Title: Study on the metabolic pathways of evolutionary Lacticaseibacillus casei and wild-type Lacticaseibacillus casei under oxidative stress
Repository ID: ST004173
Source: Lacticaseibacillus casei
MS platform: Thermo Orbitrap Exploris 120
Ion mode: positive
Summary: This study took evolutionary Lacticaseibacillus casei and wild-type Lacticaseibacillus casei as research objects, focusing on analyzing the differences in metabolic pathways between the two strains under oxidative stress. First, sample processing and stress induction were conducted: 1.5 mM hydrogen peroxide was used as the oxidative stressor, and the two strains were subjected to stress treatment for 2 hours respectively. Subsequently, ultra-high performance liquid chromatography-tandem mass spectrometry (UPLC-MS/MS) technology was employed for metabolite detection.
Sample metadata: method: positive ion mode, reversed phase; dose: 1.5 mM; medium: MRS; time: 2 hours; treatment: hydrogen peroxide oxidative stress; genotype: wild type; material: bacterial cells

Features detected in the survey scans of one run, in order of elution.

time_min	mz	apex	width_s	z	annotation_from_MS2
1.35	221.0921	4.2e7	3	1	C11H13N2O3+
1.35	203.0816	2.0e7	3	1	C11H11N2O2+
1.38	254.1611	2.0e8	4	1	C11H20N5O2+
1.39	132.1019	8.3e7	1	-	C6H14NO2+
1.39	100.0757	1.6e7	1	-
1.43	317.1822	1.6e7	4	1	C13H25N4O5+
1.45	100.0757	1.6e7	8	-
1.51	89.5068	3.8e7	7	-
1.51	251.1503	2.8e7	4	1
1.54	100.0758	1.6e7	3	-
1.56	88.0758	2.6e7	1	-	C4H10NO+
1.56	239.1028	2.1e7	4	1	Gly-Tyr, C11H14N2O4 [M+H]+
1.58	88.0758	4.4e7	3	1	C4H10NO+
1.61	246.1450	3.3e7	3	1
1.63	100.0757	1.6e7	4	-
1.65	89.5068	3.9e7	7	-
1.69	199.1078	3.1e7	4	1
1.74	217.1547	3.2e7	3	1
1.74	215.1391	1.7e7	30	1	Valylproline, C10H18N2O3 [M+H]+
1.74	100.0758	1.6e7	7	-
1.79	100.0757	1.6e7	2	-
1.85	89.5068	3.9e7	4	-
1.85	100.0757	1.6e7	4	-
1.91	89.5068	3.9e7	6	-
1.96	211.1078	3.1e7	4	1
1.96	183.6105	2.9e7	12	2
2.02	89.5068	3.8e7	4	-
2.03	100.0757	5.3e7	3	1
2.03	279.1339	1.6e7	2	1
2.05	120.0807	1.6e8	1	-	C8H10N+
2.05	328.1391	6.6e7	9	1
2.05	470.2357	1.5e7	5	2
2.07	166.0861	2.1e9	4	1
2.07	120.0807	2.4e8	3	1	C8H10N+
2.07	245.0954	2.3e7	4	1	C10H17N2O3S+
2.07	121.0841	2.2e7	4	-
2.09	286.1761	1.7e7	3	1	C13H24N3O4+
2.12	169.0971	2.6e7	4	1
2.21	100.0757	1.7e7	1	-
2.21	221.0921	2.1e7	5	1	C11H13N2O3+
